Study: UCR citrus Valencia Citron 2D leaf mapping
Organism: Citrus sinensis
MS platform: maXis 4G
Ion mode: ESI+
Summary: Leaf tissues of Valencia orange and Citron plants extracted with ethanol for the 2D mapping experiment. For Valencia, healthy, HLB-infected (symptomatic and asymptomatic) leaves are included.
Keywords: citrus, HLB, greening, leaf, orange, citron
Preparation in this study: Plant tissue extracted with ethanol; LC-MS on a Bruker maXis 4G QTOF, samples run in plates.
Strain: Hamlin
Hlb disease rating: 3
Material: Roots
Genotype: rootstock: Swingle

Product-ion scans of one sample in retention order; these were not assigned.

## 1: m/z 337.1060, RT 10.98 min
#peak_mz,intensity
107.089,103
236.175,151
252.236,83
252.872,83
254.902,131
259.061,75
288.979,83
298.849,91
302.064,87
303.049,79
306.871,119
307.867,103
310.105,79
310.847,79
311.828,75
314.158,91
314.825,107
315.112,155
330.226,95
335.142,115
335.208,103
337.105,999

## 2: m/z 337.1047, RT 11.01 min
#peak_mz,intensity
116.962,63
118.874,99
162.911,79
188.983,159
195.101,87
234.112,87
277.206,52
293.030,67
296.883,75
301.873,95
308.906,135
315.106,143
326.867,91
329.911,107
334.849,79
335.129,87
335.282,79
337.106,999

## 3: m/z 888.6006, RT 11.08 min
#peak_mz,intensity
125.096,204
129.094,134
137.096,505
179.112,112
195.139,190
279.199,119
501.322,207
605.369,406
606.373,265
607.410,182
608.394,180
625.410,382
626.416,233
643.434,124
753.482,153
765.480,119
771.508,124
803.463,158
803.538,289
875.536,292
876.544,199
888.613,999

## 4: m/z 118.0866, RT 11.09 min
#peak_mz,intensity
116.973,384
117.962,259
118.016,113
118.088,999

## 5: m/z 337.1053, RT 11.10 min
#peak_mz,intensity
83.084,112
105.060,88
147.112,108
182.938,100
184.955,80
187.116,96
229.085,76
231.924,76
280.167,160
290.846,72
298.313,859
299.174,176
299.313,272
310.850,72
311.887,72
312.783,96
316.237,136
317.008,88
319.153,84
321.102,76
324.104,72
337.104,999

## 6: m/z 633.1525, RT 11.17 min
#peak_mz,intensity
223.063,18
224.070,20
226.041,22
250.156,27
252.172,21
267.999,30
285.010,18
292.351,17
310.110,49
338.102,100
339.102,19
355.073,20
358.071,23
371.101,41
372.103,51
373.091,44
447.117,20
587.275,30
588.258,29
589.269,94
590.275,22
633.151,999

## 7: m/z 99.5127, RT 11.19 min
#peak_mz,intensity
79.000,350
88.007,412
96.922,187
97.009,999
97.101,175

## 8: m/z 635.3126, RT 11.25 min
#peak_mz,intensity
181.090,80
196.114,91
250.159,83
252.173,370
253.173,52
267.054,63
268.056,57
295.089,60
310.105,204
338.104,923
339.107,232
340.114,190
405.363,82
406.311,62
505.213,65
521.202,82
589.270,857
590.268,256
591.277,70
633.301,175
633.493,62
635.315,999

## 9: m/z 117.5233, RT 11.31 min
#peak_mz,intensity
76.930,919
94.946,999

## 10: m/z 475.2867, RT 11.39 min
#peak_mz,intensity
121.099,101
137.004,91
175.042,91
182.013,85
189.058,118
192.911,91
203.038,281
243.071,144
245.078,88
247.101,150
251.068,88
257.080,290
259.101,385
271.095,232
281.086,144
313.142,999
314.144,98
396.265,153
414.275,127
419.222,536
472.773,124
475.286,983

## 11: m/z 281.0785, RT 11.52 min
#peak_mz,intensity
83.085,739
84.082,329
111.117,356
156.895,479
157.819,383
183.883,479
187.029,438
187.103,246
195.905,397
197.159,506
210.921,766
213.896,397
219.939,246
251.948,274
258.889,424
259.910,493
260.957,260
266.283,301
274.900,233
275.904,233
281.076,999

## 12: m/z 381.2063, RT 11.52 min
#peak_mz,intensity
111.089,106
147.049,118
151.942,180
184.968,110
186.149,102
195.081,106
252.085,133
255.102,94
257.023,78
257.078,168
259.098,145
271.099,168
295.231,82
313.114,86
313.144,999
314.151,302
333.854,86
334.770,118
351.814,82
355.816,106
379.239,149
381.211,121
